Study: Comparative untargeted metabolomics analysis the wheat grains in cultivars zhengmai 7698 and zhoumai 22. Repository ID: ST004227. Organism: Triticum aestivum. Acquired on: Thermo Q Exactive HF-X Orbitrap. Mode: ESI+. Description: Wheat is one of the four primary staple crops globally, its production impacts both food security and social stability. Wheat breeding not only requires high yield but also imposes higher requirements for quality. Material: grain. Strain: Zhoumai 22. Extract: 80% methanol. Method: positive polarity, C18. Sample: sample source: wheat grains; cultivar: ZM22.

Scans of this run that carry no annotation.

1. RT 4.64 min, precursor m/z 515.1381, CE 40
ABUNDANT [> 25 %] at m/z 347.094, 515.138.
LESS ABUNDANT [5–25 %] at m/z 84.081, 130.096, 300.974, 423.317, 468.881.

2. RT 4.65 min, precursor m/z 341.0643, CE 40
ABUNDANT [> 25 %] at m/z 70.066, 104.992, 160.008, 215.274, 243.978.

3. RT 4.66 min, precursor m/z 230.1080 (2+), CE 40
ABUNDANT [> 25 %] at m/z 70.066, 71.069, 142.086, 143.090, 216.371, 221.103, 230.108.
LESS ABUNDANT [5–25 %] at m/z 60.081, 108.081, 114.055, 124.076, 125.079, 152.071, 300.959.

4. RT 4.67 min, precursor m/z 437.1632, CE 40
ABUNDANT [> 25 %] at m/z 437.162.
LOW ABUNDANCE [≤ 5 %] at m/z 148.806, 275.110, 300.957.

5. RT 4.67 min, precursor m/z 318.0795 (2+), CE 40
ABUNDANT [> 25 %] at m/z 318.079.
LESS ABUNDANT [5–25 %] at m/z 85.029, 97.029, 98.976, 157.047, 158.997, 182.034, 201.008, 216.377, 219.018, 237.052, 242.055, 254.056, 263.060.

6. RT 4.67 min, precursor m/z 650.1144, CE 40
ABUNDANT [> 25 %] at m/z 96.096, 158.975, 203.055, 234.991, 269.077, 291.000, 300.946, 300.988, 326.007, 347.092, 365.106, 366.110, 378.023, 510.153.

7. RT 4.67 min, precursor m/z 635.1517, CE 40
ABUNDANT [> 25 %] at m/z 213.875, 213.901, 300.964, 635.159.
LESS ABUNDANT [5–25 %] at m/z 121.070, 145.037, 197.894, 219.018, 415.849.

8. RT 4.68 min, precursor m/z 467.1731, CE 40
ABUNDANT [> 25 %] at m/z 467.174.
LESS ABUNDANT [5–25 %] at m/z 213.924, 213.960, 300.964, 422.806.
LOW ABUNDANCE [≤ 5 %] at m/z 51.906, 61.905, 76.952, 208.884, 213.818, 213.888, 214.001, 305.120, 308.809.

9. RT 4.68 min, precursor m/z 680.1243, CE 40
ABUNDANT [> 25 %] at m/z 300.964.
LESS ABUNDANT [5–25 %] at m/z 52.051, 78.994, 162.944, 211.909, 234.989, 273.231, 277.002, 356.018, 446.377, 475.905.

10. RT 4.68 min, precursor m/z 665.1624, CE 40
ABUNDANT [> 25 %] at m/z 215.971, 300.960, 665.170.
LESS ABUNDANT [5–25 %] at m/z 52.061, 140.052, 215.997, 242.253, 279.041, 282.257.

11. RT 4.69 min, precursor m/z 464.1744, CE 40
ABUNDANT [> 25 %] at m/z 464.175.
LESS ABUNDANT [5–25 %] at m/z 124.957, 252.072, 300.946, 300.980.
LOW ABUNDANCE [≤ 5 %] at m/z 55.018.

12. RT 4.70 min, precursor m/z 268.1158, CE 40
ABUNDANT [> 25 %] at m/z 124.040, 136.062, 152.057, 268.113.
LESS ABUNDANT [5–25 %] at m/z 178.058, 253.881.
LOW ABUNDANCE [≤ 5 %] at m/z 117.055, 135.030, 153.041, 154.058, 177.055, 182.082, 197.893.

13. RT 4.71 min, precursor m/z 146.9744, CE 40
ABUNDANT [> 25 %] at m/z 62.427, 62.430, 66.718, 66.935, 72.508, 75.729, 91.086, 108.992.

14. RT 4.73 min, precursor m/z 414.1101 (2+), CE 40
ABUNDANT [> 25 %] at m/z 414.109.
LESS ABUNDANT [5–25 %] at m/z 85.029, 97.029, 182.034, 191.040, 212.044, 215.209, 219.018, 236.044, 242.055, 263.059, 323.080, 333.084, 344.086.

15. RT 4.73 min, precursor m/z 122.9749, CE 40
ABUNDANT [> 25 %] at m/z 72.938, 95.049, 99.003, 107.884, 119.841.

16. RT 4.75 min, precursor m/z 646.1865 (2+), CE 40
ABUNDANT [> 25 %] at m/z 333.084, 646.186.
LESS ABUNDANT [5–25 %] at m/z 97.029, 109.029, 127.040, 145.050, 158.996, 182.034, 219.018, 236.044, 242.055, 252.057, 333.585, 665.159.

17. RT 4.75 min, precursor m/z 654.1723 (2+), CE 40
ABUNDANT [> 25 %] at m/z 97.029, 109.029, 127.039, 140.047, 145.050, 234.990, 277.001, 300.942, 300.983, 519.078, 681.135.
LESS ABUNDANT [5–25 %] at m/z 163.060, 541.082, 682.136.

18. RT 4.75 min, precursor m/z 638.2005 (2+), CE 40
ABUNDANT [> 25 %] at m/z 145.049, 213.516, 245.051, 325.094, 649.186.
LESS ABUNDANT [5–25 %] at m/z 97.029, 109.029, 127.039, 213.491, 244.069, 263.061, 300.949, 305.069, 650.184.

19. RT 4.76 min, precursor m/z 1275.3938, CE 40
ABUNDANT [> 25 %] at m/z 300.953, 301.013, 649.193.
LESS ABUNDANT [5–25 %] at m/z 105.100, 656.051, 713.523, 863.735, 1132.834.

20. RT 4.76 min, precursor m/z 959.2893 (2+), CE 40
ABUNDANT [> 25 %] at m/z 215.287, 300.957.
LESS ABUNDANT [5–25 %] at m/z 236.044, 333.083, 476.865, 646.182, 646.690, 702.865, 897.703, 965.756.

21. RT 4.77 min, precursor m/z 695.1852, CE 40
ABUNDANT [> 25 %] at m/z 214.763, 214.789, 300.974, 695.182.
LESS ABUNDANT [5–25 %] at m/z 82.078, 260.792, 261.028, 320.703, 626.116.

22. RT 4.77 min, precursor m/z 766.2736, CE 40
ABUNDANT [> 25 %] at m/z 140.068, 213.977.
LESS ABUNDANT [5–25 %] at m/z 55.940, 74.097, 227.768, 270.794, 300.945, 300.984, 745.524.

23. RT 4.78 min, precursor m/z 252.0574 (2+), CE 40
ABUNDANT [> 25 %] at m/z 136.062, 182.034, 252.056.
LESS ABUNDANT [5–25 %] at m/z 85.028, 97.029, 98.976, 110.975, 127.038, 158.996, 191.038, 217.085, 236.044, 236.546, 237.050.

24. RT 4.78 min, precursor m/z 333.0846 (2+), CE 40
ABUNDANT [> 25 %] at m/z 333.082.
LESS ABUNDANT [5–25 %] at m/z 85.029, 97.029, 98.976, 158.997, 164.023, 182.034, 201.007, 219.018, 236.044, 242.055, 252.057, 254.055, 263.060.

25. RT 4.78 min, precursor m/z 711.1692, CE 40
ABUNDANT [> 25 %] at m/z 158.974, 158.997, 201.007, 216.980, 219.019, 234.991, 237.029, 261.030, 277.002, 279.040, 300.957, 337.022, 379.031, 665.158.

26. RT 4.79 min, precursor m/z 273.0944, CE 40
ABUNDANT [> 25 %] at m/z 273.094.
LOW ABUNDANCE [≤ 5 %] at m/z 70.066, 72.082, 84.044, 84.960, 97.028, 160.078, 201.067, 202.912, 218.869, 241.081, 255.170, 258.902.

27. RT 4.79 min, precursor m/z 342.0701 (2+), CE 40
ABUNDANT [> 25 %] at m/z 162.128, 180.138.
LESS ABUNDANT [5–25 %] at m/z 85.029, 105.070, 145.101.

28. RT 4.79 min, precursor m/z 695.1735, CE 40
ABUNDANT [> 25 %] at m/z 300.961, 695.178.
LESS ABUNDANT [5–25 %] at m/z 186.114, 219.018, 237.028, 525.112, 560.649, 614.399.
LOW ABUNDANCE [≤ 5 %] at m/z 50.037, 74.876, 131.076, 355.929, 388.101.

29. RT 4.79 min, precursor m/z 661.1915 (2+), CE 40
ABUNDANT [> 25 %] at m/z 333.083, 348.089, 661.195.
LESS ABUNDANT [5–25 %] at m/z 98.976, 158.997, 182.034, 219.018, 242.056, 251.050, 267.063, 279.039, 300.942, 348.591, 665.157.

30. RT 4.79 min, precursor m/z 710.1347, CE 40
ABUNDANT [> 25 %] at m/z 213.879, 213.904, 300.964, 386.030.
LESS ABUNDANT [5–25 %] at m/z 168.054, 234.991, 277.001, 283.998, 420.235, 557.697, 683.414.

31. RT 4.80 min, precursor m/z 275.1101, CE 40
ABUNDANT [> 25 %] at m/z 275.110.
LOW ABUNDANCE [≤ 5 %] at m/z 70.066, 72.081, 84.081, 85.029, 86.097, 97.029, 127.039, 128.107, 131.951, 204.104, 210.113, 230.139, 258.134.

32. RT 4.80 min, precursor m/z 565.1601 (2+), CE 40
ABUNDANT [> 25 %] at m/z 333.084.
LESS ABUNDANT [5–25 %] at m/z 97.029, 158.997, 182.034, 213.362, 213.402, 219.018, 221.550, 236.043, 242.055, 252.058, 333.038, 333.585, 565.155.

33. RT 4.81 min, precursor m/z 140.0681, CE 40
ABUNDANT [> 25 %] at m/z 62.343, 65.143, 82.566, 89.078, 121.274, 122.437, 124.345.

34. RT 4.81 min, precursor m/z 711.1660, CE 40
ABUNDANT [> 25 %] at m/z 158.974, 201.008, 216.979, 219.018, 234.990, 277.002, 279.039, 300.946, 300.986, 387.034, 665.160.
LESS ABUNDANT [5–25 %] at m/z 210.969, 237.029, 261.029.

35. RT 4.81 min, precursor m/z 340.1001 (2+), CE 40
ABUNDANT [> 25 %] at m/z 213.699, 340.099.
LESS ABUNDANT [5–25 %] at m/z 69.034, 85.029, 97.029, 127.039, 139.039, 140.047, 171.065, 213.673, 234.066, 245.051, 259.074, 300.952.

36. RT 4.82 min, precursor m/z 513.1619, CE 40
ABUNDANT [> 25 %] at m/z 513.161.
LOW ABUNDANCE [≤ 5 %] at m/z 57.016, 70.066, 85.029, 97.028, 139.039, 140.043, 171.065, 172.069, 293.974, 300.978, 351.108.

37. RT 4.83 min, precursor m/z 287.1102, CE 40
ABUNDANT [> 25 %] at m/z 287.110.
LOW ABUNDANCE [≤ 5 %] at m/z 70.066, 87.977, 215.218, 215.245.

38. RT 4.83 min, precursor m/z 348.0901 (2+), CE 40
ABUNDANT [> 25 %] at m/z 348.088.
LESS ABUNDANT [5–25 %] at m/z 98.976, 139.039, 158.997, 171.065, 182.033, 219.017, 242.054, 251.049, 263.060, 267.062, 279.038.
LOW ABUNDANCE [≤ 5 %] at m/z 237.026, 261.028.

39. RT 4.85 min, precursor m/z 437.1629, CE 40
ABUNDANT [> 25 %] at m/z 437.162.
LOW ABUNDANCE [≤ 5 %] at m/z 216.387, 275.110.

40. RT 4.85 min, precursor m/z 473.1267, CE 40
ABUNDANT [> 25 %] at m/z 345.130, 473.124.
LESS ABUNDANT [5–25 %] at m/z 70.066, 132.045, 242.092, 259.119, 284.114, 300.947, 302.125, 347.097.
LOW ABUNDANCE [≤ 5 %] at m/z 134.060, 151.061, 257.102, 345.179.

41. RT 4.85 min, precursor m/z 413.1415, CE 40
ABUNDANT [> 25 %] at m/z 413.141.
LESS ABUNDANT [5–25 %] at m/z 333.084.
LOW ABUNDANCE [≤ 5 %] at m/z 69.034, 70.066, 73.014, 88.076, 98.976, 170.999, 201.008, 219.019, 236.045, 237.029, 300.972, 323.083.

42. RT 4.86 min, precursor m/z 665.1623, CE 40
ABUNDANT [> 25 %] at m/z 665.168.
LESS ABUNDANT [5–25 %] at m/z 213.903, 213.929, 219.018, 279.038, 300.949, 525.110.
LOW ABUNDANCE [≤ 5 %] at m/z 73.905, 73.909, 98.976, 201.008, 237.027, 261.029, 300.991.

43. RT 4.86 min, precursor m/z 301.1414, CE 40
ABUNDANT [> 25 %] at m/z 215.281.

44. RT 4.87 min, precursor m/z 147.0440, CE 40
ABUNDANT [> 25 %] at m/z 62.411, 62.597, 85.233, 109.577, 135.480.

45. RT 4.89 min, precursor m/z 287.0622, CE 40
ABUNDANT [> 25 %] at m/z 87.977, 287.061.
LESS ABUNDANT [5–25 %] at m/z 124.039, 216.841, 222.074.
LOW ABUNDANCE [≤ 5 %] at m/z 70.066, 113.021, 125.043, 175.041, 203.035.

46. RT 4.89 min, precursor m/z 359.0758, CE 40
ABUNDANT [> 25 %] at m/z 345.130.
LESS ABUNDANT [5–25 %] at m/z 132.044, 151.062, 183.008, 201.019, 215.884, 259.119, 284.115, 302.124, 327.050.
LOW ABUNDANCE [≤ 5 %] at m/z 134.060, 229.014, 242.092, 257.104.

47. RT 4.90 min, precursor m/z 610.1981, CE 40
ABUNDANT [> 25 %] at m/z 106.029, 124.039, 215.081, 268.081.
LESS ABUNDANT [5–25 %] at m/z 53.968, 127.039, 286.091, 300.973, 430.137, 448.143, 590.370.

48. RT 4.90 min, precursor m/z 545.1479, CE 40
ABUNDANT [> 25 %] at m/z 347.094, 545.147.
LOW ABUNDANCE [≤ 5 %] at m/z 66.949, 70.065, 176.069, 203.052, 300.953.

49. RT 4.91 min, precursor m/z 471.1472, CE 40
ABUNDANT [> 25 %] at m/z 471.147.
LOW ABUNDANCE [≤ 5 %] at m/z 70.066, 84.081, 110.070, 146.080, 147.044, 259.783, 264.232, 268.083, 300.958, 463.260.

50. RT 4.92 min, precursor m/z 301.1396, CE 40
ABUNDANT [> 25 %] at m/z 215.717.

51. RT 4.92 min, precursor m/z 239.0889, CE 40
ABUNDANT [> 25 %] at m/z 239.088.
LESS ABUNDANT [5–25 %] at m/z 74.060, 84.081, 84.960, 98.975, 113.034, 133.064, 136.075, 148.075, 151.039, 181.917, 182.082, 197.082, 204.065.

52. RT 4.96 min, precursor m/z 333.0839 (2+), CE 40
ABUNDANT [> 25 %] at m/z 171.063, 202.070, 287.110.
LESS ABUNDANT [5–25 %] at m/z 84.081, 85.029, 185.042, 203.053, 215.177, 219.019, 236.044, 242.055, 252.058, 271.116, 318.980.

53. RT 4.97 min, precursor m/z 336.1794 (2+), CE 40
ABUNDANT [> 25 %] at m/z 336.181.
LESS ABUNDANT [5–25 %] at m/z 70.066, 72.081, 114.103, 116.071, 131.129, 157.108, 218.007, 218.870, 231.066, 300.962, 308.900, 322.915, 351.087.

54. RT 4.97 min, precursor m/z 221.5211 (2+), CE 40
ABUNDANT [> 25 %] at m/z 58.066, 158.060, 175.087.
LESS ABUNDANT [5–25 %] at m/z 74.061, 90.055, 130.065, 132.045, 148.076, 157.077, 160.075, 176.071, 176.090, 204.066, 214.183.

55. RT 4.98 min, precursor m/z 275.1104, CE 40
ABUNDANT [> 25 %] at m/z 275.109.
LESS ABUNDANT [5–25 %] at m/z 70.066.
LOW ABUNDANCE [≤ 5 %] at m/z 56.966, 72.081, 74.061, 84.045, 84.081, 84.960, 85.029, 86.097, 113.024, 127.039, 128.071, 230.139.

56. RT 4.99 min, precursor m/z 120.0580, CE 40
ABUNDANT [> 25 %] at m/z 93.070, 103.054.
LESS ABUNDANT [5–25 %] at m/z 87.901.

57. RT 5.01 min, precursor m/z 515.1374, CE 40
ABUNDANT [> 25 %] at m/z 347.094, 515.144.
LESS ABUNDANT [5–25 %] at m/z 214.790.
LOW ABUNDANCE [≤ 5 %] at m/z 70.066, 84.081, 85.029, 127.123, 203.054, 214.764, 259.077, 300.977.

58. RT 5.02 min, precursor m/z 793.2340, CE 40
ABUNDANT [> 25 %] at m/z 216.233, 793.233.
LESS ABUNDANT [5–25 %] at m/z 65.054, 82.021, 84.081, 104.106, 157.071, 174.020, 216.259, 300.969, 365.102, 516.417, 649.783.

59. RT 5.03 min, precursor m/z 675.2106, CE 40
ABUNDANT [> 25 %] at m/z 675.210.
LESS ABUNDANT [5–25 %] at m/z 300.966, 405.209, 513.154.
LOW ABUNDANCE [≤ 5 %] at m/z 70.066, 365.101, 375.199, 378.165, 475.330, 509.143.

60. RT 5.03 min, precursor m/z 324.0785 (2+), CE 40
ABUNDANT [> 25 %] at m/z 214.163, 293.078, 324.075.
LESS ABUNDANT [5–25 %] at m/z 55.055, 85.029, 98.976, 127.039, 128.071, 158.997, 163.039, 219.018, 252.057, 293.580, 300.976.

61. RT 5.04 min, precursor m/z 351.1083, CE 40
ABUNDANT [> 25 %] at m/z 351.109.
LOW ABUNDANCE [≤ 5 %] at m/z 70.066, 84.081, 98.976, 104.992, 110.060, 147.044, 158.997, 175.040, 207.065, 218.870, 300.957, 319.071, 319.163.

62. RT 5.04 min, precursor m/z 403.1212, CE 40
ABUNDANT [> 25 %] at m/z 242.100, 287.110, 333.116.
LESS ABUNDANT [5–25 %] at m/z 70.066, 112.037, 153.052, 224.090, 300.966, 341.119, 343.101.
LOW ABUNDANCE [≤ 5 %] at m/z 72.082, 171.063, 202.092, 259.078.

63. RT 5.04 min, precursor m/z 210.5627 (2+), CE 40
ABUNDANT [> 25 %] at m/z 90.055, 121.028, 149.060, 161.047, 167.070, 181.086, 210.562.
LESS ABUNDANT [5–25 %] at m/z 121.065, 164.107, 165.019, 194.037, 216.935, 219.017, 321.086.

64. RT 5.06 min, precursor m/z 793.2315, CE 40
ABUNDANT [> 25 %] at m/z 213.990, 300.958, 793.233.
LESS ABUNDANT [5–25 %] at m/z 84.081, 138.982, 141.004, 149.069, 294.015, 431.791.

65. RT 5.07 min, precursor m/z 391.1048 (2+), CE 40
ABUNDANT [> 25 %] at m/z 84.045, 130.050, 215.634, 230.139, 355.188.
LESS ABUNDANT [5–25 %] at m/z 74.007, 98.976, 158.997, 177.033, 241.994, 275.067, 307.165, 326.583, 506.089.

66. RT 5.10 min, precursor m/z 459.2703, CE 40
ABUNDANT [> 25 %] at m/z 70.066, 405.239, 423.249, 441.260, 459.274.
LESS ABUNDANT [5–25 %] at m/z 69.071, 71.050, 72.081, 87.092, 88.076, 147.044, 204.102, 369.216, 387.228.

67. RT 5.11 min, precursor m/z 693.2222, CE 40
ABUNDANT [> 25 %] at m/z 693.217.
LESS ABUNDANT [5–25 %] at m/z 84.081, 300.970, 303.052, 347.094, 365.107, 421.125, 509.146, 596.067.
LOW ABUNDANCE [≤ 5 %] at m/z 141.116, 266.105, 314.153, 675.216.

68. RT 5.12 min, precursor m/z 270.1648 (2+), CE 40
ABUNDANT [> 25 %] at m/z 112.112, 147.044, 191.070, 211.144, 349.260.
LESS ABUNDANT [5–25 %] at m/z 84.081, 119.049, 129.139, 155.118, 163.075, 183.149, 192.074, 204.102, 213.670.

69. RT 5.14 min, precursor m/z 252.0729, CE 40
ABUNDANT [> 25 %] at m/z 136.062, 162.077, 192.052, 252.071.
LESS ABUNDANT [5–25 %] at m/z 62.982, 148.061, 188.057, 192.003, 206.067, 234.062.
LOW ABUNDANCE [≤ 5 %] at m/z 121.050, 135.067, 148.047, 160.062.

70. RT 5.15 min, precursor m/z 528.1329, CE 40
ABUNDANT [> 25 %] at m/z 347.095, 528.128.
LESS ABUNDANT [5–25 %] at m/z 365.105.
LOW ABUNDANCE [≤ 5 %] at m/z 113.021, 169.047, 185.042, 186.016, 201.037, 203.053, 215.968, 215.993, 259.079, 331.100, 393.100.

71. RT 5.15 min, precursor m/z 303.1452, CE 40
ABUNDANT [> 25 %] at m/z 127.098, 145.028, 177.055, 303.141.
LESS ABUNDANT [5–25 %] at m/z 110.072, 117.034, 149.060, 227.082, 243.113, 285.135.
LOW ABUNDANCE [≤ 5 %] at m/z 69.045, 126.090, 161.083, 178.058.

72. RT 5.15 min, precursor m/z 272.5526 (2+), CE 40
ABUNDANT [> 25 %] at m/z 127.098, 147.044, 213.102, 255.124.
LESS ABUNDANT [5–25 %] at m/z 110.072, 119.049, 126.090, 182.034.
LOW ABUNDANCE [≤ 5 %] at m/z 69.045, 98.976, 164.034, 191.039, 215.895, 219.018.

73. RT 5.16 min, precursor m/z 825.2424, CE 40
ABUNDANT [> 25 %] at m/z 825.240.
LESS ABUNDANT [5–25 %] at m/z 177.055, 216.972, 317.100, 379.100, 435.124, 541.154.
LOW ABUNDANCE [≤ 5 %] at m/z 185.043, 235.820, 283.687, 300.947, 300.980, 523.143, 733.945.

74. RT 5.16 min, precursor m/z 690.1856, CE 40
ABUNDANT [> 25 %] at m/z 690.190.
LESS ABUNDANT [5–25 %] at m/z 70.066, 178.134, 185.042, 201.036, 203.053, 216.061, 216.086, 300.977, 347.094, 365.105, 421.133, 509.143, 513.722.

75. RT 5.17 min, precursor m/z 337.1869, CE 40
ABUNDANT [> 25 %] at m/z 70.066, 175.039, 177.055, 207.065, 337.184.
LESS ABUNDANT [5–25 %] at m/z 72.081, 91.055, 112.087, 114.103, 119.049, 131.129, 145.028, 147.044, 305.161.

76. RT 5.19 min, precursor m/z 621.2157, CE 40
ABUNDANT [> 25 %] at m/z 621.213.
LESS ABUNDANT [5–25 %] at m/z 70.066, 300.958.
LOW ABUNDANCE [≤ 5 %] at m/z 69.021, 69.025, 71.996, 81.035, 177.054, 351.962, 441.153, 520.961, 594.692.

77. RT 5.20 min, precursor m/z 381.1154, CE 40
ABUNDANT [> 25 %] at m/z 381.115.
LOW ABUNDANCE [≤ 5 %] at m/z 70.066, 146.060, 177.055, 188.071, 219.064.

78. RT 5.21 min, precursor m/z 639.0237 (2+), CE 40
ABUNDANT [> 25 %] at m/z 110.071, 116.071, 132.081, 159.092, 188.070, 216.878, 300.962.
LESS ABUNDANT [5–25 %] at m/z 117.066, 130.065, 145.060, 160.096, 171.096, 506.956, 1001.543.

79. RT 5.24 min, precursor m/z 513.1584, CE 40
ABUNDANT [> 25 %] at m/z 513.157.
LOW ABUNDANCE [≤ 5 %] at m/z 57.015, 57.019, 70.066, 109.028, 146.061, 188.071, 205.097, 207.065, 300.960, 323.091.

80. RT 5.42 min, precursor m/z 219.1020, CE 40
ABUNDANT [> 25 %] at m/z 174.068, 189.091, 219.100.
LESS ABUNDANT [5–25 %] at m/z 129.067, 131.083, 141.068, 157.065, 158.073, 159.080, 160.076, 175.075, 186.068, 187.076, 201.091.

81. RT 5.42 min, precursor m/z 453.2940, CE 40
ABUNDANT [> 25 %] at m/z 453.294.
LOW ABUNDANCE [≤ 5 %] at m/z 70.066, 147.044, 163.039, 204.102, 300.964, 321.203, 327.187, 337.198, 379.081, 407.075, 435.072, 435.156, 435.281.

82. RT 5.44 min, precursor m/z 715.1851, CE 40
ABUNDANT [> 25 %] at m/z 213.968, 553.132, 715.182.
LESS ABUNDANT [5–25 %] at m/z 151.039, 300.957, 395.131.
LOW ABUNDANCE [≤ 5 %] at m/z 70.066, 124.039, 177.054, 192.140, 318.829.

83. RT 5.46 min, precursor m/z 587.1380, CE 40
ABUNDANT [> 25 %] at m/z 569.126, 587.145.
LESS ABUNDANT [5–25 %] at m/z 70.066, 497.106, 551.116.
LOW ABUNDANCE [≤ 5 %] at m/z 86.096, 177.054, 377.059, 449.079, 467.094, 479.095, 509.102, 527.110, 569.280.

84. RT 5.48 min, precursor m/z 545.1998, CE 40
ABUNDANT [> 25 %] at m/z 545.199.
LESS ABUNDANT [5–25 %] at m/z 189.052.
LOW ABUNDANCE [≤ 5 %] at m/z 70.066, 119.049, 145.028, 147.044, 175.039, 177.055, 185.043, 207.065, 214.268, 300.962, 321.095, 383.154.

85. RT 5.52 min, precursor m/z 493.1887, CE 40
ABUNDANT [> 25 %] at m/z 331.081, 365.105, 493.187.
LESS ABUNDANT [5–25 %] at m/z 305.084, 315.050, 347.094.
LOW ABUNDANCE [≤ 5 %] at m/z 151.039, 245.063, 270.052, 275.074, 300.979, 316.056, 332.084, 475.163.

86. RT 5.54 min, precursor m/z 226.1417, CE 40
ABUNDANT [> 25 %] at m/z 194.115, 226.141.
LOW ABUNDANCE [≤ 5 %] at m/z 167.070, 214.171.

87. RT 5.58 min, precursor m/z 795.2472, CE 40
ABUNDANT [> 25 %] at m/z 189.053, 751.259, 795.247.
LESS ABUNDANT [5–25 %] at m/z 207.065, 215.068, 300.947, 300.999, 391.098, 752.263.
LOW ABUNDANCE [≤ 5 %] at m/z 91.054, 177.093, 378.024.

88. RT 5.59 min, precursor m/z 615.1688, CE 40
ABUNDANT [> 25 %] at m/z 391.100, 615.163.
LESS ABUNDANT [5–25 %] at m/z 191.070, 247.057, 277.070.
LOW ABUNDANCE [≤ 5 %] at m/z 235.059, 392.101.

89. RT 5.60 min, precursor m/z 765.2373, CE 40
ABUNDANT [> 25 %] at m/z 721.247, 765.235.
LESS ABUNDANT [5–25 %] at m/z 159.041, 175.038, 189.052, 300.970, 722.246.
LOW ABUNDANCE [≤ 5 %] at m/z 85.023, 85.028, 202.060, 207.066, 246.050, 391.103, 721.391.

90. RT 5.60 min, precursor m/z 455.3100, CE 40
ABUNDANT [> 25 %] at m/z 207.065, 455.308.
LESS ABUNDANT [5–25 %] at m/z 91.055, 119.049, 147.044, 175.039.
LOW ABUNDANCE [≤ 5 %] at m/z 208.069, 231.102, 249.113, 327.191, 411.128, 425.122.

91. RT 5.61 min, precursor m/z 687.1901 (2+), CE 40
ABUNDANT [> 25 %] at m/z 213.454, 439.137, 643.198, 1127.324, 1351.389, 1352.401.
LESS ABUNDANT [5–25 %] at m/z 167.070, 421.125, 601.187, 643.318, 655.234, 657.178, 759.207, 1128.324.
